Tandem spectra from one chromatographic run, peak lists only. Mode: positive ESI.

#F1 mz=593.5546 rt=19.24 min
large (above 10% of base peak) at m/z 310.3087; 311.3096; 327.3316.
small (below 10%) at m/z 195.1271; 283.2963; 309.3268; 311.2102; 328.3379; 383.1933; 384.1194.

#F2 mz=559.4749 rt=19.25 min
large (above 10% of base peak) at m/z 118.0860; 150.0464; 220.9561; 223.0905; 223.1402; 265.1324; 271.0359; 282.2889; 357.2120; 517.2640.

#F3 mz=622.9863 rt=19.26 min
large (above 10% of base peak) at m/z 351.9581; 393.9704; 413.9772; 415.9726; 455.9863; 475.9923; 477.9871; 540.0060; 541.0109; 558.0156.

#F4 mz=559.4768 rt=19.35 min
large (above 10% of base peak) at m/z 121.0604; 139.0777; 139.1218; 154.9508; 167.0299; 179.1098; 181.0836; 187.1065; 211.1376; 499.2482.

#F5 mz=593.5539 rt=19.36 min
large (above 10% of base peak) at m/z 309.3206; 310.3102; 311.3140; 327.3416.
small (below 10%) at m/z 123.0469; 155.0694; 251.0806; 293.1753; 328.3351; 337.1745.

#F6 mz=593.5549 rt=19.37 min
large (above 10% of base peak) at m/z 309.3224; 310.3082; 311.3086; 327.3410.
small (below 10%) at m/z 98.0651; 111.0816; 140.0638; 217.1158; 281.2769; 282.2781.

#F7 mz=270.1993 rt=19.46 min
large (above 10% of base peak) at m/z 112.0788; 123.0839; 140.1075; 167.1160; 168.0988; 180.1429; 207.1462; 225.1576; 226.1678.
small (below 10%) at m/z 227.1481.

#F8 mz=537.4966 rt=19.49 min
large (above 10% of base peak) at m/z 281.2937; 282.2780; 283.2841; 299.3015.
small (below 10%) at m/z 254.2480; 271.2831; 299.0629; 300.3065; 311.3078; 461.2743.

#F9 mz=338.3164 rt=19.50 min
large (above 10% of base peak) at m/z 97.0661; 100.0707; 125.0944; 135.1174; 139.1128; 164.1538; 177.1691; 236.1534; 249.1095; 303.3115.

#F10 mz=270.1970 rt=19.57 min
large (above 10% of base peak) at m/z 140.1070; 167.1169; 168.0998; 207.1480; 225.1585; 226.1535.
small (below 10%) at m/z 169.0847; 195.1360; 208.1579; 252.1151.

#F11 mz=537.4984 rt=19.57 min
large (above 10% of base peak) at m/z 281.2968; 282.2786; 283.2801; 299.3022.
small (below 10%) at m/z 284.2869; 310.3100.

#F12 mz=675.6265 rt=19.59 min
large (above 10% of base peak) at m/z 303.3047; 321.3163; 338.3407; 339.3417.
small (below 10%) at m/z 97.1020; 114.0893; 135.1176; 149.1319; 226.2148; 304.3068.

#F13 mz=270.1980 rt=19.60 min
large (above 10% of base peak) at m/z 98.0604; 122.0968; 140.1077; 167.1156; 168.1021; 179.1184; 207.1510; 225.1601; 226.1454.
small (below 10%) at m/z 169.0847.

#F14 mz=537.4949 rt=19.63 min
large (above 10% of base peak) at m/z 282.2780; 283.2837; 299.3042.
small (below 10%) at m/z 281.2897; 283.0329; 287.0421; 300.3032; 310.3159.

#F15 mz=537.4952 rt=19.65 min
large (above 10% of base peak) at m/z 281.2922; 282.2781; 283.2833; 299.3048.
small (below 10%) at m/z 254.2520; 310.3103.

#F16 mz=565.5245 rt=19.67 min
large (above 10% of base peak) at m/z 229.0487; 281.2924; 282.2770; 283.2833; 299.3025; 309.3266; 310.3102; 311.3118; 327.3292.
small (below 10%) at m/z 328.3413.

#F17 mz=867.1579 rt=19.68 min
large (above 10% of base peak) at m/z 103.0750; 554.0063; 555.0126; 556.0082.
small (below 10%) at m/z 185.0822; 191.0608; 233.0468; 251.1165; 281.0698; 531.4739.

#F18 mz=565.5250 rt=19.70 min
large (above 10% of base peak) at m/z 229.0469; 281.2918; 282.2800; 283.2818; 299.3069; 309.3242; 310.3092; 311.3144; 327.3346.
small (below 10%) at m/z 563.3764.

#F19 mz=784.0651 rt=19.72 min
large (above 10% of base peak) at m/z 169.0802; 215.0657; 229.1050; 272.9474; 277.0928; 286.1624; 359.0398; 554.0031; 748.5071; 749.5054.

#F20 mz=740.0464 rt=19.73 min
large (above 10% of base peak) at m/z 117.0872; 123.0588; 138.0840; 170.0920; 185.0808; 202.0791; 242.1348; 345.2382; 365.1884; 691.4976.

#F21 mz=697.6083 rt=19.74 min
large (above 10% of base peak) at m/z 360.3224; 696.0648.
small (below 10%) at m/z 168.0458; 209.1175; 299.2925; 361.3304; 397.1892; 581.1888; 675.4606; 697.6090.

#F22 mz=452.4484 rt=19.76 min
large (above 10% of base peak) at m/z 115.0733; 125.0589; 179.0747; 189.0848; 228.2320; 256.2608; 271.2383; 279.1106; 390.2383; 409.2370.

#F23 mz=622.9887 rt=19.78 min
large (above 10% of base peak) at m/z 331.9557; 393.9724; 413.9789; 415.9705; 455.9857; 475.9915; 477.9883; 540.0046; 541.0096; 558.0151.

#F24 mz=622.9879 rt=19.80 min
large (above 10% of base peak) at m/z 331.9526; 393.9731; 413.9771; 415.9736; 455.9860; 475.9912; 477.9867; 540.0060; 541.0042; 558.0159.

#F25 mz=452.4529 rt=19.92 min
large (above 10% of base peak) at m/z 109.0149; 112.0783; 132.9871; 170.0746; 181.1900; 321.1732; 333.1940; 360.3168; 361.2333; 450.3169.

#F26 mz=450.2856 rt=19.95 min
large (above 10% of base peak) at m/z 179.0984; 193.0817; 200.2007; 273.1275; 327.3501; 360.3277; 361.1920; 377.3145; 392.2098; 433.2474.

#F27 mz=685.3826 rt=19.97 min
large (above 10% of base peak) at m/z 119.1044; 177.1070; 197.0090; 226.0440; 239.2342; 246.0736; 409.1462; 521.1959; 584.2800; 683.3023.

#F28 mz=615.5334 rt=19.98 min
large (above 10% of base peak) at m/z 131.0327; 176.0672; 216.9257; 223.1672; 251.0259; 268.9841; 390.1530; 559.5231; 613.3734; 613.5588.

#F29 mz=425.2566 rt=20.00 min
large (above 10% of base peak) at m/z 132.9765; 167.1102; 184.9733; 195.1034; 207.1764; 237.1109; 298.1654; 311.1352; 382.2276; 406.3226.

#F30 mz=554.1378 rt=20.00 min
large (above 10% of base peak) at m/z 223.0633; 224.0611; 225.0415; 226.0445; 281.0522; 285.0077; 286.0080; 299.0585; 355.0696; 356.0687.

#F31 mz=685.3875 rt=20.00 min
large (above 10% of base peak) at m/z 146.9977; 161.0885; 177.1082; 216.9147; 217.1120; 218.9169; 249.1358; 321.2390; 363.0144; 559.5138.

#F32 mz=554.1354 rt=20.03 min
large (above 10% of base peak) at m/z 223.0649; 225.0409; 282.2782; 285.0091; 299.0613; 300.0653; 355.0669; 356.0626; 357.0634; 551.6218.

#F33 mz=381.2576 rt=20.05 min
large (above 10% of base peak) at m/z 112.0751; 225.1571; 234.1100; 235.1274; 279.1683; 291.1702; 292.1727; 322.2186; 336.2245; 337.2340.

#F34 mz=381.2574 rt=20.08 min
large (above 10% of base peak) at m/z 178.0846; 180.1042; 206.1165; 234.1126; 263.1340; 279.1740; 291.1688; 292.1786; 336.2261; 337.2274.

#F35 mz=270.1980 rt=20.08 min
large (above 10% of base peak) at m/z 98.0608; 140.1105; 167.1160; 168.1038; 207.1471; 225.1592; 226.1413; 226.1637.
small (below 10%) at m/z 150.0919; 224.1332.

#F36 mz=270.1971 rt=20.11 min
large (above 10% of base peak) at m/z 140.1081; 168.0986; 225.1592; 226.1384; 226.1609.
small (below 10%) at m/z 98.0535; 169.0864; 169.1030; 179.1123; 207.1475.

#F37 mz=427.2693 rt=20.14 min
large (above 10% of base peak) at m/z 167.1011; 179.0627; 197.1480; 229.1618; 238.1467; 280.1435; 298.1640; 308.1555; 383.2230; 424.4400.

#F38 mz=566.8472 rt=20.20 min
large (above 10% of base peak) at m/z 158.9646; 226.9505; 281.2952; 282.2781; 283.2839; 299.3039; 309.3260; 310.3102; 311.3064.
small (below 10%) at m/z 227.9567.

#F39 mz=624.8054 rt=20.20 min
large (above 10% of base peak) at m/z 216.9227; 226.9522; 540.0018; 622.0294; 623.0353.
small (below 10%) at m/z 158.9654; 475.9923.

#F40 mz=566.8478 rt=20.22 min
large (above 10% of base peak) at m/z 158.9643; 226.9508; 281.2933; 282.2780; 283.2803; 299.3069; 309.3249; 310.3095; 311.3140; 327.3344.

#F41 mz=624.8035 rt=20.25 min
large (above 10% of base peak) at m/z 216.9217; 226.9511; 540.0046; 622.0320; 623.0287.
small (below 10%) at m/z 158.9628; 218.9153; 477.9968.

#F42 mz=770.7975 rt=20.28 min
large (above 10% of base peak) at m/z 158.9646; 226.9494; 294.9361; 362.9265; 430.9143.
small (below 10%) at m/z 227.9553.

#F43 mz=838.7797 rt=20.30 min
large (above 10% of base peak) at m/z 158.9627; 226.9513; 362.9267; 430.9111.
small (below 10%) at m/z 216.9238; 294.9382; 498.8968.

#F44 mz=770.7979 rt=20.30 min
large (above 10% of base peak) at m/z 158.9621; 226.9511; 362.9246; 430.9107.
small (below 10%) at m/z 294.9399.

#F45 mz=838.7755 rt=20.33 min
large (above 10% of base peak) at m/z 158.9653; 226.9510; 294.9388; 362.9247; 430.9120.
small (below 10%) at m/z 216.9218; 498.9021.

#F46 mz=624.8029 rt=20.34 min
large (above 10% of base peak) at m/z 216.9227; 226.9503; 540.0020; 622.0302; 623.0379.
small (below 10%) at m/z 158.9625.

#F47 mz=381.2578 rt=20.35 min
large (above 10% of base peak) at m/z 112.0759; 126.0939; 180.1026; 225.1588; 234.1101; 236.1262; 263.1366; 291.1710; 336.2279; 337.2286.

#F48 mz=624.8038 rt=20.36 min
large (above 10% of base peak) at m/z 226.9516; 540.0001; 622.0299; 623.0306.
small (below 10%) at m/z 158.9628; 216.9238; 477.9913.

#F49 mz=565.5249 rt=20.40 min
large (above 10% of base peak) at m/z 158.9644; 226.9503; 281.2937; 282.2773; 299.3065; 309.3238; 310.3084; 311.3146; 327.3341.
small (below 10%) at m/z 283.2867.

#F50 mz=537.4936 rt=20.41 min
large (above 10% of base peak) at m/z 281.2948; 282.2777; 283.2821; 299.3030.
small (below 10%) at m/z 140.0676; 216.9229; 254.2466; 300.3105; 310.3086.

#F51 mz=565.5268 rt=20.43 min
large (above 10% of base peak) at m/z 281.2931; 282.2790; 283.2803; 299.3031; 309.3242; 310.3109; 311.3091; 327.3321.
small (below 10%) at m/z 158.9624; 328.3429.

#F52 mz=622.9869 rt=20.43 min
large (above 10% of base peak) at m/z 331.9529; 393.9678; 415.9720; 455.9875; 457.9778; 475.9936; 477.9917; 540.0074; 541.0059; 558.0200.

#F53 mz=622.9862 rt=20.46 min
large (above 10% of base peak) at m/z 331.9518; 353.9554; 393.9673; 413.9748; 415.9688; 455.9850; 475.9893; 477.9887; 540.0052; 558.0173.

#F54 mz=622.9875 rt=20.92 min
large (above 10% of base peak) at m/z 331.9500; 393.9704; 413.9738; 415.9731; 455.9854; 475.9939; 477.9904; 540.0057; 541.0083; 558.0179.

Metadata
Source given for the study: Colostethus panamansis
MS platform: maXis
Run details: extract: ethyl acetate; setting: dorsal skin; medium: R2A broth
Dataset: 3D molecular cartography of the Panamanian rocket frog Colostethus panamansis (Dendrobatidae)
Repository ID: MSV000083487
